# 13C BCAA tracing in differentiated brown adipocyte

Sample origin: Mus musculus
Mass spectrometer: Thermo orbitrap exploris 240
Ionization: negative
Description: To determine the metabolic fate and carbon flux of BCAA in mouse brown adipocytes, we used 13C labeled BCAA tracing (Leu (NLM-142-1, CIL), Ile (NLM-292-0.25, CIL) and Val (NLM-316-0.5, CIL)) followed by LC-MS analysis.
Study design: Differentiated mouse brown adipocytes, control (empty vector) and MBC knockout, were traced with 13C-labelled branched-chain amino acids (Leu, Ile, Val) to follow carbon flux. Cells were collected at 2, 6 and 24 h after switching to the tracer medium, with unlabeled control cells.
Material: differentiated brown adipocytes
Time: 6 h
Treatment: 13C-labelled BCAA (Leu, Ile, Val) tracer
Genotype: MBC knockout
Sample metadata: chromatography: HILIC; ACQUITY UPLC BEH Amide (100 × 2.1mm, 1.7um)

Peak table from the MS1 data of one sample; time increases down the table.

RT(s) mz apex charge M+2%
219 130.9963 8.4e4 - -
219 131.0350 8.1e4 - -
219 272.0544 7.4e4 - -
219 245.0798 6.3e4 - -
220 436.2833 9.9e5 1 -
220 119.9471 6.6e5 - -
220 111.0201 5.9e5 - -
220 129.0558 5.6e5 - -
220 202.0736 2.6e5 - -
220 159.0299 2.2e5 - -
220 392.0338 1.9e5 - -
220 350.0586 1.9e5 - -
220 253.0328 1.8e5 - -
220 137.9867 1.5e5 - -
220 84.0091 1.3e5 - -
220 109.0408 1.2e5 - -
220 173.8857 8.4e4 - -
220 494.2420 7.9e4 - -
220 95.0251 6.4e4 - -
220 222.9643 6.4e4 - -
221 240.0362 7.0e5 1 -
221 177.0405 2.7e5 - -
221 202.0727 2.3e5 - -
221 582.3783 2.2e5 1 -
221 237.0617 2.0e5 - -
221 106.0411 1.6e5 - -
221 129.0194 1.6e5 - -
221 225.9268 1.1e5 - -
221 124.0768 1.0e5 - -
221 158.0492 7.7e4 - -
221 585.3527 6.6e4 - -
221 121.0692 7.7e5 1 -
221 204.0756 2.6e5 - -
221 160.0439 1.2e5 - -
221 182.9886 1.2e5 - -
221 180.0310 8.8e4 - -
221 300.1205 8.7e4 - -
221 245.1524 8.0e4 - -
221 198.9077 7.0e4 - -
221 199.0590 6.6e4 - -
221 186.0773 6.4e4 - -
222 385.1462 2.2e5 1 -
222 580.3625 1.6e5 - -
222 382.1716 1.2e5 - -
222 422.2675 6.5e4 - -
222 101.0348 6.3e4 - -
223 275.1251 7.8e4 - -
223 162.9399 7.6e4 - -
223 261.0552 6.3e4 - -
224 179.0381 8.8e4 - -
224 356.1031 7.9e4 - -
225 228.0434 2.5e5 - -
225 250.0254 2.0e5 - -
225 557.3213 1.8e5 1 -
225 277.0444 1.5e5 - -
225 220.0650 9.8e4 - -
225 230.0404 8.0e4 - -
225 370.1141 6.7e4 - -
226 157.0367 2.7e5 - -
226 255.0624 2.1e5 - -
226 74.0247 1.6e5 - -
226 223.0824 1.5e5 - -
226 199.0379 6.6e4 - -
227 103.0401 2.7e5 - -
227 478.2941 1.9e5 1 -
227 105.0468 6.3e4 - -
228 163.0513 1.4e5 - -
228 538.3518 1.2e5 - -
228 174.0230 6.6e4 - -
229 261.1097 6.8e4 - -
230 464.3148 1.4e5 1 -
230 201.0671 8.6e4 - -
230 206.0207 7.2e4 - -
231 462.2991 9.6e5 1 -
231 132.0295 2.9e5 - -
231 274.0701 2.8e5 1 27
231 450.2990 1.8e5 1 -
231 179.0381 9.3e4 - -
231 178.0510 3.5e5 - -
231 301.0891 2.9e5 1 -
231 238.0933 6.5e4 - -
232 71.0139 2.6e5 - -
232 521.2613 1.7e5 1 -
232 499.2792 1.5e5 - -
232 474.0760 1.4e5 - -
232 283.0508 1.3e5 1 16
232 284.0625 1.3e5 - -
232 494.2422 1.0e5 - -
232 166.0146 8.9e4 - -
232 518.2866 7.6e4 - -
232 350.0408 6.5e4 - -
232 448.2834 6.3e4 - -
233 346.0459 1.9e5 1 -
233 585.3526 1.6e5 1 -
233 558.3343 1.4e5 - -
233 255.0472 1.0e5 - -
233 257.0436 8.1e4 1 -
234 580.3625 7.1e5 1 -
234 193.1096 2.4e5 - -
234 583.3370 1.2e5 - -
234 434.2676 1.1e5 - -
234 412.1571 1.1e5 - -
234 160.0422 7.8e4 - -
234 178.1181 7.2e4 - -
235 568.3626 3.8e5 1 -
235 422.2676 2.7e5 1 -
235 139.9846 1.6e5 - -
235 117.0102 1.0e5 - -
235 224.9622 7.7e4 - -
235 112.0517 6.7e4 - -
236 566.3468 1.6e5 - -
236 100.0315 6.9e5 - -
236 530.3023 6.4e5 1 31
236 557.3211 5.9e5 1 -
236 176.0387 5.0e5 - -
236 167.8367 1.7e5 - -
236 202.0739 1.5e5 - -
236 179.0381 1.0e5 - -
236 245.1031 8.1e4 - -
236 524.2786 6.6e4 - -
236 192.0303 6.5e4 - -
237 115.0401 9.1e5 1 -
237 286.0505 1.8e5 1 -
237 500.2785 1.4e5 - -
237 319.0276 1.1e5 - -
238 101.0244 8.8e5 - -
238 480.3097 8.1e5 1 -
238 540.3312 6.2e5 1 6
238 116.0071 5.1e5 - -
238 555.3055 2.0e5 - -
238 528.2866 1.8e5 1 -
238 342.1303 1.7e5 1 -
239 478.2940 9.5e5 1 -
239 190.0544 3.3e5 - -
239 117.0104 2.7e5 1 -
239 543.3054 1.2e5 - -
239 516.2866 8.7e4 - -
239 177.9993 8.4e4 - -
240 122.0726 6.1e5 - -
240 466.2940 4.2e5 1 -
240 117.0558 1.5e5 - -
240 540.3672 1.2e5 - -
241 464.2784 1.8e5 - -
241 526.3154 1.4e5 - -
241 537.2563 1.3e5 - -
241 179.0381 9.6e4 - -
241 133.0507 9.4e4 - -
241 180.0336 7.8e4 - -
242 464.3147 8.6e4 - -
242 191.0497 7.0e4 - -
243 224.0677 2.7e5 1 7
243 485.0920 2.2e5 1 16
243 103.0311 1.6e5 - -
243 104.0345 1.2e5 - -
243 535.2405 1.1e5 - -
244 438.2626 1.3e5 - -
244 135.0506 1.0e5 - -
245 438.2990 2.9e5 1 -
245 102.0278 1.1e5 - -
246 197.0430 6.1e5 - -
246 170.0239 1.4e5 - -
246 223.0824 9.5e4 - -
246 325.0892 3.9e5 1 4
246 298.0701 1.1e5 1 40
246 181.0004 9.6e4 - -
247 172.9579 1.6e5 - -
247 448.3069 7.4e4 1 -
248 116.9725 7.7e4 - -
249 151.0262 4.3e5 - -
249 214.0218 8.0e4 - -
250 80.9652 6.3e5 - -
250 165.9428 2.3e5 - -
250 195.9534 2.3e5 - -
250 258.0555 1.1e5 1 -
250 321.0513 1.1e5 1 -
250 262.0602 6.6e4 - -
250 168.9344 6.5e4 - -
251 226.0834 2.3e5 1 -
251 286.1047 1.3e5 - -
251 144.0303 8.4e4 - -
251 192.8564 6.5e4 - -
252 211.9467 2.1e5 - -
252 210.9499 1.8e5 - -
252 190.8594 8.7e4 - -
253 179.0381 9.1e4 - -
253 192.9586 7.9e4 - -
253 206.9745 6.5e4 1 -
254 100.0212 8.6e4 - -
254 176.9811 8.0e4 - -
254 143.9915 7.3e4 - -
255 272.0349 7.3e4 - -
256 219.9776 9.1e4 - -
257 203.0232 1.0e5 - -
257 236.9924 7.8e4 1 -
258 267.0736 7.1e5 1 -
258 122.0725 1.3e5 - -
258 285.1193 9.6e4 - -
258 303.0504 8.7e4 - -
258 225.0980 6.6e4 - -
258 349.0762 6.6e4 - -
258 132.0295 2.2e5 - -
258 330.0694 1.4e5 1 -
258 174.9925 7.2e4 - -
258 142.0203 6.5e4 - -
259 179.0381 9.1e4 - -
259 299.0065 8.3e4 - -
260 283.0288 1.1e5 - -
261 217.0031 7.5e5 - -
261 201.0257 7.3e5 1 -
261 204.0000 7.6e4 - -
261 99.0064 6.7e4 - -
262 117.0104 1.6e5 - -
262 112.9878 9.9e4 - -
263 225.9267 1.9e5 - -
263 182.9301 1.8e5 - -
264 192.9983 1.6e5 - -
264 488.0917 1.1e5 - -
264 213.0211 6.9e4 - -
265 92.0344 8.9e5 - -
265 203.0856 7.9e5 - -
265 203.0865 6.0e5 - -
265 288.9863 5.3e5 - -
265 71.0139 4.6e5 - -
265 291.0575 4.4e5 - -
265 180.0595 4.2e5 - -
265 190.0522 3.5e5 - -
265 307.0351 3.5e5 1 -
265 261.0468 3.3e5 - -
265 217.0120 2.8e5 - -
265 277.0243 2.7e5 - -
265 787.2844 2.5e5 - -
265 433.1443 2.4e5 - -
265 243.9683 2.2e5 - -
265 244.0263 1.9e5 - -
265 287.9897 1.4e5 - -
265 114.0243 1.4e5 - -
265 222.0123 1.3e5 - -
265 185.0124 1.2e5 - -
265 133.0315 1.2e5 - -
265 224.0791 1.0e5 - -
265 146.9831 9.9e4 - -
265 165.8375 7.1e4 - -
266 203.0743 9.1e5 - -
266 512.3359 4.6e5 1 -
266 115.0207 4.5e5 - -
266 174.0021 2.0e5 - -
266 211.0089 1.4e5 - -
266 270.9757 1.2e5 - -
266 125.9000 8.0e4 - -
267 293.0336 7.5e5 - -
267 187.0377 4.4e5 - -
267 109.9918 1.8e5 - -
267 222.9691 8.6e4 - -
267 177.9572 8.2e4 - -
267 234.0107 7.9e4 - -
267 195.9331 6.7e4 - -
268 188.0613 2.2e5 - -
268 114.0197 9.6e4 - -
269 222.9523 7.8e4 - -
269 498.3200 7.1e4 - -
269 94.0047 6.8e4 - -
269 171.0275 6.1e5 - -
269 100.0040 1.2e5 - -
269 253.0330 1.1e5 - -
270 247.0137 2.2e5 - -
270 231.0361 2.0e5 - -
270 103.0401 1.1e5 - -
270 176.0024 9.8e4 - -
270 235.9738 7.9e4 - -
270 343.0494 7.6e4 - -
271 100.0315 7.4e4 - -
272 244.0262 1.5e5 - -
272 94.9251 9.3e4 - -
272 127.0014 9.2e4 - -
273 216.9902 2.1e5 - -
273 117.0104 1.8e5 1 -
273 214.0156 1.7e5 - -
273 189.9711 1.4e5 - -
273 165.9816 9.4e4 - -
273 274.0243 8.6e4 - -
273 290.0020 8.4e4 - -
273 257.0339 8.0e4 - -
273 287.0145 6.7e4 - -
274 101.0244 5.5e5 - -
275 257.0435 1.6e5 - -
276 284.0625 3.7e5 1 -
276 103.0312 1.0e5 - -
277 167.0487 8.2e4 - -
277 201.0579 6.5e4 - -
278 76.0396 6.3e5 - -
278 205.0710 3.8e5 - -
278 106.0502 2.9e5 - -
278 204.0745 8.0e4 - -
279 101.0244 6.0e5 1 -
279 100.0212 6.6e4 - -
279 526.1656 3.5e5 1 -
279 251.0747 1.1e5 - -
279 204.0000 7.3e4 - -
280 124.9841 1.5e5 - -
280 599.3214 1.0e5 1 -
281 119.9470 3.0e5 - -
281 597.3052 2.2e5 1 -
281 92.9280 1.2e5 - -
281 134.8947 9.8e4 - -
281 168.8363 6.7e4 - -
283 242.0784 3.2e5 1 -
284 190.0722 1.1e5 - -
284 192.9586 1.1e5 - -
284 571.2896 1.1e5 1 -
284 176.9811 1.1e5 1 37
284 170.8333 1.0e5 - -
284 163.8403 9.5e4 - -
284 165.8374 9.1e4 - -
284 278.0552 7.1e4 - -
284 306.0584 8.8e4 - -
285 243.0623 3.4e5 1 -
285 236.9924 6.8e4 - -
286 569.2737 9.1e4 1 -
287 283.0288 1.3e5 1 -
287 299.0065 1.3e5 - -
287 174.9925 1.2e5 - -
287 126.0197 8.4e4 - -
289 88.0040 1.8e5 - -
290 321.0917 2.0e5 - -
290 194.9059 1.9e5 - -
290 305.0564 3.1e5 - -
290 368.0515 2.0e5 1 7
290 99.0064 1.0e5 - -
294 172.9579 1.3e5 - -
294 116.9725 9.3e4 - -
295 179.0381 1.1e5 - -
296 87.0200 3.3e5 - -
296 160.0614 7.4e4 - -
296 209.9491 3.5e5 1 16
296 190.0722 2.7e5 - -
296 341.0834 6.5e4 - -
296 388.0862 6.4e4 - -
297 87.0200 7.5e5 - -
297 163.0717 6.7e5 1 8
297 306.0836 2.2e5 1 14
297 150.0157 2.2e5 - -
297 273.0665 1.4e5 1 -
297 204.0641 1.4e5 - -
297 341.0324 1.0e5 - -
297 256.0941 9.9e4 - -
297 275.0345 8.1e4 - -
297 180.0415 6.4e4 - -
297 526.1657 6.4e4 - -
298 171.1157 1.0e6 1 2
298 147.0452 6.7e5 1 -
298 246.0749 4.7e5 1 -
298 322.0612 2.1e5 1 -
298 294.0404 2.1e5 1 -
298 114.9364 2.1e5 - -
298 224.0677 1.4e5 - -
298 390.1433 1.4e5 - -
298 213.0517 1.4e5 - -
298 222.0304 1.1e5 - -
298 351.1321 1.1e5 - -
298 249.0493 1.1e5 - -
298 195.0411 1.0e5 - -
298 154.0891 9.7e4 - -
298 116.9346 9.6e4 - -
298 321.0512 9.5e4 - -
298 170.1094 9.5e4 - -
298 262.0488 8.6e4 - -
298 260.0596 8.1e4 - -
298 411.1412 7.7e4 - -
298 263.0385 7.6e4 - -
298 344.1348 7.5e4 - -
298 103.0037 7.3e4 - -
298 263.0621 7.2e4 - -
298 427.1189 6.5e4 - -
299 330.1159 4.4e5 1 -
299 285.0859 3.3e5 1 -
299 261.0414 2.4e5 - -
299 288.0605 1.7e5 - -
299 336.0623 1.3e5 - -
299 303.0967 1.3e5 - -
299 254.1252 9.3e4 - -
299 357.0354 8.2e4 - -
299 301.0599 7.8e4 - -
299 319.0898 6.8e4 - -
300 283.0785 9.4e5 1 -
300 256.0595 3.3e5 1 -
300 96.9698 1.5e5 - -
300 183.0159 6.3e4 - -
300 136.1071 6.1e5 - -
302 186.0456 5.0e5 1 31
302 258.0559 2.1e5 1 -
302 201.0881 1.8e5 - -
302 134.8947 1.8e5 - -
302 170.8333 1.7e5 - -
302 170.0239 1.6e5 - -
302 189.0577 1.4e5 - -
302 168.8363 1.1e5 - -
302 309.0433 1.1e5 - -
302 330.9192 7.0e4 - -
302 297.0318 6.7e4 - -
302 231.0278 6.4e4 - -
